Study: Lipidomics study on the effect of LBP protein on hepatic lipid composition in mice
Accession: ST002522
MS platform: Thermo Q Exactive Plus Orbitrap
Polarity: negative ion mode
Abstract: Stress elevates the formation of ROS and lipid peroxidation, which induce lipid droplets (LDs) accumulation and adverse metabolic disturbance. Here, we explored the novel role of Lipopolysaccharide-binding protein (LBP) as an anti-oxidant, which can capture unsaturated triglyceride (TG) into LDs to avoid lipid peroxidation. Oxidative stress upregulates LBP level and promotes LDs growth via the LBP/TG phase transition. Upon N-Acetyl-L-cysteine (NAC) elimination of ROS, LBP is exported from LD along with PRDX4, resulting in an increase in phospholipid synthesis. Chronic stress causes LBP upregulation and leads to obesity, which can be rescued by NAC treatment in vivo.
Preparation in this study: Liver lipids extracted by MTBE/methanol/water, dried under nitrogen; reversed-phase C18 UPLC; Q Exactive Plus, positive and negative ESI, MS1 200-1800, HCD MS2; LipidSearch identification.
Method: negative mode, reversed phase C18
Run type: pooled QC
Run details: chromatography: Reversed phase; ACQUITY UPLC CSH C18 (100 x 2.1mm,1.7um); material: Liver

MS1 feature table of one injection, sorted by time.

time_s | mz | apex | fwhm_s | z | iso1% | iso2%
590 | 702.5400 | 2.1e5 | 8 | 1 | 43 | -
590 | 1024.5185 | 2.0e5 | 9 | - | - | -
590 | 201.0749 | 1.8e5 | 12 | - | - | -
590 | 962.5470 | 1.3e5 | 9 | - | - | -
590 | 316.2551 | 9.1e4 | 20 | - | - | -
590 | 201.1477 | 9.1e4 | 5 | - | - | -
590 | 443.2984 | 8.1e4 | 22 | - | - | -
590 | 211.0957 | 7.3e4 | 22 | - | - | -
592 | 868.5581 | 5.1e5 | 8 | 1 | 56 | -
592 | 301.5434 | 3.9e5 | 5 | - | - | -
592 | 1008.5463 | 2.9e5 | 9 | 1 | 60 | -
592 | 1662.1575 | 2.2e5 | 7 | 1 | 80 | -
592 | 930.5483 | 1.7e5 | 9 | - | - | -
592 | 878.1305 | 1.4e5 | 7 | - | - | -
593 | 1556.0968 | 7.4e5 | 4 | 1 | 88 | 39
593 | 1014.5621 | 2.9e5 | 11 | - | - | -
593 | 871.5563 | 1.2e5 | 11 | - | - | -
593 | 960.4936 | 9.3e4 | 7 | - | - | -
593 | 257.1739 | 8.0e4 | 33 | - | - | -
595 | 702.5047 | 8.6e5 | 7 | 1 | 47 | -
595 | 858.5227 | 2.3e5 | 8 | 1 | 56 | -
595 | 1586.1093 | 2.0e5 | 5 | - | - | -
595 | 1601.1232 | 1.3e5 | 11 | - | - | -
595 | 672.4938 | 1.1e5 | 5 | - | - | -
595 | 283.2624 | 1.1e5 | 19 | - | - | -
595 | 307.0338 | 1.0e5 | 30 | - | - | -
596 | 316.7369 | 5.1e5 | 5 | - | - | -
596 | 224.8015 | 3.8e5 | 8 | - | - | -
597 | 816.5119 | 9.2e5 | 7 | 1 | 54 | -
597 | 265.1460 | 7.1e5 | 7 | 1 | 12 | -
597 | 760.5240 | 3.8e5 | 7 | 1 | 56 | -
597 | 699.4734 | 1.6e5 | 5 | - | - | -
597 | 870.5457 | 1.4e5 | 5 | - | - | -
597 | 285.2051 | 1.3e5 | 52 | - | - | -
598 | 814.5920 | 5.5e5 | 7 | 1 | 54 | -
598 | 860.5367 | 2.3e5 | 7 | 1 | 64 | -
598 | 471.3296 | 1.2e5 | 36 | - | - | -
598 | 241.1427 | 8.8e4 | 23 | - | - | -
598 | 459.3244 | 7.8e4 | 9 | - | - | -
600 | 313.0763 | 9.0e5 | 5 | 1 | 23 | -
